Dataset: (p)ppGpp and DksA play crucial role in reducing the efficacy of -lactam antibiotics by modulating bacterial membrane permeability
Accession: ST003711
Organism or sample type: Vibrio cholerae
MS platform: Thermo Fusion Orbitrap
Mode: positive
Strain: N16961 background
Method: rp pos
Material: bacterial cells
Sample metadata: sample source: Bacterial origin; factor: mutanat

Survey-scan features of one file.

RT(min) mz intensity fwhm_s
2.26 431.086 3.8e3 7
2.29 101.096 3.0e4 190
2.29 145.122 2.8e4 179
2.29 299.062 2.6e4 184
2.29 130.965 2.5e4 11
2.29 185.190 1.4e4 221
2.29 299.294 1.3e4 60
2.29 77.060 1.1e4 152
2.29 203.107 5.7e3 48
2.29 148.061 5.3e3 19
2.29 111.055 5.2e3 34
2.29 105.935 5.0e3 101
2.29 242.220 4.4e3 14
2.29 153.034 4.0e3 28
2.32 257.248 3.8e4 140
2.32 165.091 3.7e4 16
2.32 105.003 2.5e4 138
2.32 163.018 1.4e4 188
2.32 223.169 7.1e3 221
2.32 449.122 6.7e3 16
2.32 175.148 5.4e3 64
2.32 205.988 3.7e3 14
2.35 131.070 8.4e3 406
2.35 387.008 5.6e3 12
2.35 239.149 4.7e3 27
2.35 288.156 4.6e3 16
2.35 131.002 3.4e3 14
2.38 313.052 2.8e4 14
2.38 325.017 1.4e4 16
2.38 332.280 6.2e3 124
2.38 139.139 4.7e3 30
2.38 153.055 4.7e3 23
2.38 365.023 4.6e3 11
2.38 104.071 4.5e3 14
2.41 283.033 1.8e4 11
2.41 152.997 1.4e4 105
2.41 278.573 1.3e4 25
2.41 579.043 1.2e4 11
2.41 578.035 1.0e4 7
2.41 609.093 9.0e3 16
2.41 383.034 7.4e3 14
2.41 86.105 6.5e3 58
2.41 338.075 4.8e3 12
2.41 155.134 4.6e3 46
2.41 136.105 4.6e3 57
2.41 151.009 4.3e3 11
2.41 225.148 3.9e3 18
2.41 268.056 3.3e3 9
2.44 343.994 3.0e4 14
2.44 345.002 3.0e4 14
2.44 315.040 1.7e4 14
2.44 513.105 1.5e4 11
2.44 573.099 1.4e4 11
2.44 542.058 1.3e4 11
2.44 533.110 9.8e3 11
2.44 569.087 8.6e3 9
2.44 225.043 7.5e3 172
2.44 300.061 6.4e3 64
2.44 289.041 5.0e3 9
2.44 128.107 4.6e3 11
2.44 301.059 4.4e3 18
2.47 143.143 2.3e4 188
2.47 334.973 1.5e4 14
2.47 302.172 6.1e3 55
2.47 205.122 6.1e3 57
2.47 107.951 5.3e3 108
2.47 272.267 4.0e3 34
2.49 269.161 2.4e4 7
2.49 285.279 2.3e4 149
2.49 141.091 1.4e4 14
2.49 352.036 5.6e3 11
2.49 81.053 4.6e3 7
2.49 469.099 4.6e3 18
2.49 267.268 3.9e3 11
2.52 205.195 2.2e4 191
2.52 100.112 6.6e3 53
2.52 375.102 6.5e3 43
2.52 431.068 5.3e3 89
2.52 163.039 3.8e3 19
2.55 159.138 1.3e4 213
2.55 125.003 9.3e3 101
2.55 297.279 5.9e3 19
2.55 93.013 5.3e3 25
2.55 250.201 5.3e3 44
2.55 115.050 5.0e3 18
2.55 630.071 3.9e3 32
2.58 130.965 2.7e4 19
2.58 463.131 1.5e4 191
2.58 177.164 1.4e4 484
2.58 281.051 1.2e4 175
2.58 146.938 1.1e4 124
2.58 115.039 1.0e4 27
2.58 280.097 5.8e3 12
2.58 101.023 4.2e3 20
2.58 251.237 3.9e3 12
2.61 375.095 1.4e4 188
2.61 91.039 1.1e4 89
2.61 344.111 1.0e4 11
2.61 535.188 8.9e3 18
2.61 175.133 7.8e3 57
2.61 100.039 6.2e3 115
2.61 141.014 5.4e3 32
2.61 149.012 4.2e3 20
2.64 118.943 4.3e4 122
2.64 97.065 1.7e4 424
2.64 163.940 1.2e4 113
2.64 71.049 1.1e4 190
2.64 122.068 9.9e3 175
2.64 203.143 5.3e3 39
2.64 191.179 4.8e3 18
2.64 236.209 4.6e3 16
2.64 235.119 4.5e3 11
2.64 289.237 3.1e3 11
2.67 157.159 2.0e4 190
2.67 173.154 9.6e3 175
2.67 143.118 8.9e3 9
2.67 290.135 7.0e3 11
2.67 113.023 7.0e3 172
2.67 84.081 6.3e3 131
2.67 201.112 5.4e3 74
2.67 313.214 4.9e3 16
2.67 316.133 4.8e3 35
2.67 161.981 4.4e3 21
2.67 143.997 3.8e3 16
2.67 161.117 3.4e3 14
2.70 177.956 3.5e4 158
2.70 134.987 1.6e4 115
2.70 246.145 1.5e4 11
2.70 464.143 1.1e4 364
2.70 149.045 9.9e3 177
2.70 293.244 8.6e3 32
2.70 141.055 5.1e3 34
2.70 151.009 4.9e3 25
2.70 95.049 4.6e3 16
2.73 123.044 1.6e4 16
2.73 357.067 9.5e3 172
2.73 147.044 6.4e3 11
2.73 430.089 6.1e3 28
2.73 266.034 5.7e3 9
2.73 119.070 5.6e3 144
2.73 286.282 5.5e3 44
2.73 119.049 5.3e3 7
2.73 213.123 4.7e3 37
2.76 390.111 1.8e4 184
2.76 149.096 9.5e3 266
2.76 183.101 8.7e3 12
2.76 104.071 3.9e3 11
2.79 120.981 2.7e4 136
2.79 313.274 8.2e3 198
2.79 131.951 6.4e3 126
2.79 239.149 5.6e3 30
2.79 253.180 5.3e3 20
2.79 175.148 4.6e3 11
2.79 197.117 4.5e3 21
2.82 406.353 1.2e4 9
2.82 239.095 9.6e3 177
2.82 265.085 7.6e3 7
2.82 594.158 4.9e3 20
2.82 464.131 4.4e3 32
2.82 143.034 4.4e3 21
2.82 241.205 4.1e3 20
2.85 154.084 8.9e3 7
2.85 164.057 6.4e3 7
2.85 301.059 5.2e3 12
2.88 165.091 3.9e4 50
2.88 97.101 2.3e4 193
2.88 133.101 1.4e4 21
2.88 107.049 8.4e3 174
2.88 90.063 5.1e3 51
2.88 376.260 5.0e3 16
2.88 243.196 4.8e3 23
2.88 217.159 3.6e3 18
2.91 219.134 3.3e4 11
2.91 225.060 2.4e4 186
2.91 130.965 2.3e4 14
2.91 167.972 9.8e3 103
2.91 265.253 9.1e3 142
2.91 207.159 7.8e3 30
2.91 193.121 6.5e3 35
2.91 317.182 6.3e3 11
2.91 288.156 6.1e3 14
2.91 74.068 6.0e3 66
2.91 237.185 4.7e3 21
2.91 112.084 3.7e3 18
2.94 277.180 2.4e4 191
2.94 260.197 1.5e4 7
2.94 166.072 1.1e4 9
2.94 247.129 1.0e4 9
2.94 183.101 8.3e3 9
2.94 258.251 8.1e3 105
2.94 384.188 7.2e3 9
2.94 185.042 5.2e3 9
2.94 406.146 5.2e3 9
2.94 91.054 4.4e3 28
2.94 251.237 4.2e3 12
2.94 256.160 4.0e3 9
2.97 224.067 1.6e4 188
2.97 281.074 1.6e4 12
2.97 157.047 1.4e4 9
2.97 227.237 1.3e4 186
2.97 235.246 1.1e4 177
2.97 108.081 9.7e3 248
2.97 211.206 8.8e3 94
2.97 194.162 5.9e3 35
2.97 212.078 5.1e3 7
2.97 521.136 4.3e3 12
3.00 233.150 1.7e4 9
3.00 260.161 7.7e3 11
3.00 520.139 6.0e3 112
3.00 331.198 5.4e3 9
3.00 237.185 4.8e3 16
3.03 75.081 1.2e4 152
3.03 227.164 6.1e3 9
3.03 286.282 5.6e3 11
3.03 189.992 4.7e3 11
3.03 148.061 4.3e3 23
3.03 115.050 3.8e3 28
3.06 229.216 1.0e4 191
3.06 161.117 5.2e3 34
3.09 406.353 2.6e4 9
3.09 154.084 1.9e4 9
3.09 392.337 1.5e4 7
3.09 418.316 1.0e4 7
3.09 449.121 6.4e3 25
3.09 348.311 5.5e3 9
3.09 242.220 5.3e3 57
3.12 111.023 1.8e4 183
3.12 195.123 1.1e4 161
3.12 326.057 8.2e3 16
3.12 191.179 4.7e3 19
3.12 651.106 4.3e3 9
3.14 308.081 3.3e4 21
3.14 141.091 1.5e4 11
3.14 151.075 1.5e4 211
3.14 635.141 1.5e4 19
3.14 248.967 8.8e3 122
3.14 176.971 5.9e3 44
3.14 278.183 5.7e3 46
3.14 257.211 4.9e3 30
3.14 197.117 4.4e3 27
3.14 428.382 4.3e3 46
3.14 142.086 4.2e3 19
3.17 86.993 1.6e4 96
3.17 133.101 1.5e4 264
3.17 156.138 1.2e4 16
3.17 189.001 4.0e3 12
3.20 220.064 4.2e4 12
3.20 291.119 3.3e4 14
3.20 183.102 9.1e3 14
3.20 288.225 8.3e3 174
3.20 281.248 7.5e3 57
3.20 211.133 6.2e3 119
3.20 375.188 5.8e3 7
3.20 151.009 4.8e3 12
3.23 199.206 1.4e4 195
3.23 209.190 9.8e3 521
3.23 278.117 8.8e3 7
3.23 334.161 8.3e3 9
3.23 193.122 7.9e3 44
3.23 86.105 5.6e3 16
3.23 141.055 4.5e3 41
3.26 187.169 6.3e3 156
3.26 229.180 6.1e3 55
3.26 143.959 6.1e3 67
3.26 141.066 5.4e3 99
3.26 95.049 5.3e3 25
3.26 96.089 4.7e3 37
3.26 177.127 4.2e3 16
3.29 129.055 1.7e4 12
3.29 193.029 7.8e3 156
3.29 165.139 6.6e3 124
3.29 208.178 5.9e3 172
3.29 237.185 5.2e3 11
3.29 174.076 4.8e3 43
3.29 376.259 3.5e3 11
3.32 298.086 1.1e4 184
3.32 183.101 9.3e3 7
3.32 84.081 5.7e3 28
3.32 100.112 5.3e3 59
3.32 167.070 4.5e3 25
3.35 227.938 1.5e4 82
3.35 118.050 9.4e3 218
3.35 125.133 8.5e3 191
3.35 70.065 5.6e3 71
3.35 181.086 5.5e3 27
3.35 392.288 5.1e3 43
3.35 142.131 4.2e3 20
3.35 217.159 3.4e3 28
3.38 306.081 2.6e4 9
3.38 130.965 2.5e4 122
3.38 145.035 4.1e3 21
3.41 183.101 1.2e4 14
3.41 215.201 8.3e3 128
3.41 205.122 6.9e3 59
3.41 187.097 6.6e3 89
3.41 104.071 5.4e3 9
3.41 143.997 5.0e3 27
3.41 430.089 4.9e3 9
3.44 276.155 2.3e4 7
3.44 169.159 1.4e4 191
3.44 234.134 1.1e4 9
3.44 115.039 8.1e3 34
3.44 303.166 7.4e3 14
3.44 455.407 7.2e3 76
3.44 166.986 6.9e3 145
3.44 161.970 6.8e3 152
3.44 163.148 6.8e3 202
3.44 223.097 6.0e3 37
3.44 203.107 6.0e3 39
3.44 189.112 5.1e3 32
3.44 163.039 5.0e3 27
3.44 152.017 4.5e3 39
3.44 375.102 4.0e3 20
3.44 191.179 3.8e3 16
3.47 259.092 1.3e4 7
3.47 227.164 5.2e3 39
3.47 442.301 4.9e3 50
3.47 431.068 4.9e3 14
3.47 241.253 4.6e3 55
3.47 203.143 4.6e3 28
3.50 141.164 3.5e4 188
3.50 165.091 3.4e4 21
3.50 177.992 1.3e4 216
3.50 177.007 6.5e3 124
3.50 172.141 5.9e3 156
3.50 218.183 5.8e3 46
3.50 369.352 5.4e3 21
3.50 280.994 5.1e3 32
3.53 519.139 1.6e4 527
3.53 176.985 7.5e3 59
3.53 243.232 6.4e3 152
3.53 207.159 6.0e3 44
3.53 373.081 5.7e3 25
3.53 681.114 5.5e3 18
3.53 251.201 5.3e3 21
3.53 241.180 4.8e3 73
3.53 81.045 4.1e3 21
3.56 251.064 1.3e4 7
3.56 240.165 8.2e3 50
3.56 282.279 5.7e3 135
3.56 241.954 5.4e3 43
3.56 160.097 5.2e3 41
3.56 81.053 4.4e3 11
3.59 115.039 7.1e3 11
3.59 302.172 6.2e3 27
3.59 136.105 6.1e3 64
3.59 245.949 5.8e3 64
3.59 394.347 5.0e3 80
3.59 207.211 5.0e3 105
3.62 193.159 2.8e4 241
3.62 139.018 1.9e4 183
3.62 680.110 1.8e4 27
3.62 288.203 1.3e4 7
3.62 178.964 1.0e4 138
3.62 146.081 7.9e3 60
3.62 139.139 5.0e3 46
3.65 136.062 4.3e4 9
3.65 269.101 3.3e4 7
3.65 309.108 1.6e4 7
3.65 666.283 1.3e4 9
3.65 156.146 8.0e3 367
3.65 348.160 5.9e3 23
3.65 235.101 5.4e3 16
3.65 144.110 4.4e3 12
3.68 453.214 2.2e4 7
3.68 120.981 1.7e4 16
3.68 535.188 1.5e4 7
3.68 317.182 1.5e4 16
3.68 338.110 1.3e4 7
3.68 256.079 1.0e4 21
3.68 383.168 5.2e3 44
3.68 243.196 4.5e3 14
3.71 302.135 9.3e3 7
3.71 468.102 6.4e3 30
3.71 165.127 5.9e3 188
3.71 193.122 5.8e3 48
3.71 119.070 5.1e3 14
3.71 115.050 4.9e3 11
3.71 251.237 4.6e3 16
3.71 203.128 4.6e3 23
3.71 197.117 4.0e3 21
3.74 111.044 1.9e4 16
3.74 285.191 8.2e3 152
3.74 115.039 7.8e3 7
3.74 83.049 6.4e3 82
3.74 86.105 5.7e3 27
3.74 278.183 5.1e3 21
3.74 158.081 4.6e3 41
3.77 148.976 4.1e4 58
3.77 318.166 2.5e4 7
3.77 183.102 1.2e4 28
3.77 140.032 1.2e4 27
3.77 237.185 7.8e3 20
3.77 256.160 5.2e3 37
3.77 173.081 4.9e3 11
3.77 225.149 4.9e3 43
3.77 223.160 4.4e3 9
3.80 276.156 1.2e4 11
3.80 222.113 5.3e3 21
3.80 250.201 5.1e3 14
